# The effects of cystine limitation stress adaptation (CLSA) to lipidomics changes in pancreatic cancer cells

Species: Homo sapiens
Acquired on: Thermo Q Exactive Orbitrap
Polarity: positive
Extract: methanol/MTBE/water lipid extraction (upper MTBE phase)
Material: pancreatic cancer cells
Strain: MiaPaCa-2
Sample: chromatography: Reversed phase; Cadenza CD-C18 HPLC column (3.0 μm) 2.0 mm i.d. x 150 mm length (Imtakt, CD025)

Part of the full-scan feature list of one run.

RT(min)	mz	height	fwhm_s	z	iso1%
8.63	344.207	7.2e5	386	-	-
8.63	158.154	3.7e5	56	-	-
8.63	524.307	3.5e5	37	-	-
8.63	152.107	3.4e5	51	-	-
8.63	564.374	3.3e5	64	-	-
8.63	262.201	3.3e5	31	-	-
8.63	141.139	3.2e5	9	-	-
8.67	144.175	4.4e6	17	-	-
8.67	304.212	1.8e6	456	1	17
8.67	378.300	3.4e5	21	-	-
8.71	169.086	2.6e6	556	-	-
8.71	438.270	1.0e6	25	1	31
8.71	223.096	4.5e5	17	-	-
8.71	409.226	4.0e5	15	-	-
8.78	474.270	3.6e5	27	-	-
8.82	273.170	4.9e5	78	-	-
8.82	257.138	3.3e5	23	-	-
8.82	337.205	3.2e5	13	-	-
8.85	356.243	1.2e6	362	-	-
8.85	384.384	5.1e5	14	-	-
8.85	303.236	3.8e5	12	-	-
8.85	590.353	3.4e5	66	-	-
8.89	260.186	1.0e6	474	-	-
8.89	171.102	7.6e5	167	-	-
8.89	379.252	5.4e5	14	-	-
8.91	326.305	6.4e5	18	-	-
8.91	141.091	4.8e5	60	-	-
8.91	171.157	3.5e5	27	-	-
8.95	144.175	4.3e6	8	-	-
8.97	206.139	3.4e5	14	-	-
9.01	264.180	5.8e5	12	-	-
9.08	404.228	6.4e5	330	-	-
9.08	420.223	4.1e5	50	-	-
9.08	401.342	3.3e5	14	-	-
9.12	473.432	7.5e5	18	-	-
9.12	299.149	3.4e5	38	-	-
9.12	564.374	3.3e5	15	-	-
9.15	487.447	2.3e6	18	1	30
9.15	228.196	1.3e6	20	-	-
9.15	244.191	1.2e6	23	-	-
9.15	445.400	1.0e6	18	-	-
9.15	459.416	6.6e5	16	-	-
9.15	386.326	5.8e5	22	-	-
9.15	269.099	3.4e5	59	-	-
9.19	144.175	4.8e6	22	-	-
9.19	225.112	3.3e5	18	-	-
9.23	432.296	2.5e6	478	-	-
9.23	346.259	2.1e6	478	-	-
9.23	372.274	1.4e6	381	1	24
9.23	494.296	1.2e6	426	-	-
9.23	352.233	3.4e5	27	-	-
9.23	228.159	3.4e5	56	-	-
9.23	209.154	3.2e5	28	-	-
9.27	330.227	1.9e6	476	-	-
9.27	444.259	3.8e5	41	-	-
9.27	486.307	3.4e5	31	-	-
9.30	330.264	8.6e5	381	-	-
9.30	272.222	7.0e5	426	-	-
9.30	286.165	6.6e5	43	-	-
9.30	213.149	3.4e5	54	-	-
9.33	394.207	4.6e5	48	-	-
9.33	486.343	3.5e5	37	-	-
9.33	500.322	3.3e5	23	-	-
9.38	400.269	1.3e6	383	-	-
9.38	213.112	5.1e5	40	-	-
9.42	958.457	4.3e5	15	-	-
9.42	474.343	3.5e5	15	-	-
9.42	442.280	3.5e5	25	-	-
9.42	548.307	3.4e5	24	-	-
9.42	288.253	3.4e5	11	-	-
9.46	986.488	1.3e6	20	1	82
9.46	885.365	7.5e5	18	-	-
9.46	454.265	4.7e5	73	-	-
9.46	496.312	4.2e5	15	-	-
9.46	358.295	3.8e5	30	-	-
9.50	393.268	6.4e5	31	-	-
9.50	944.441	5.4e5	20	1	59
9.52	902.395	3.9e6	22	1	64
9.52	972.472	6.6e5	18	-	-
9.52	372.347	4.3e5	24	-	-
9.52	141.139	4.3e5	20	-	-
9.55	235.169	3.5e5	27	-	-
9.59	886.370	6.7e5	18	-	-
9.59	284.295	3.7e5	13	-	-
9.59	169.170	3.6e5	9	-	-
9.67	317.215	3.3e5	18	-	-
9.71	144.175	4.7e6	13	-	-
9.71	388.269	2.6e6	457	-	-
9.71	344.243	2.1e6	480	-	-
9.71	510.392	1.9e6	15	1	22
9.71	298.310	4.5e5	11	-	-
9.71	331.231	4.2e5	29	-	-
9.71	163.133	3.4e5	46	-	-
9.75	290.233	5.5e5	45	-	-
9.75	608.364	3.6e5	23	-	-
9.75	291.200	3.5e5	85	-	-
9.80	277.180	5.7e5	30	-	-
9.80	490.389	3.9e5	14	-	-
9.84	152.107	3.6e5	12	-	-
9.84	442.280	3.2e5	48	-	-
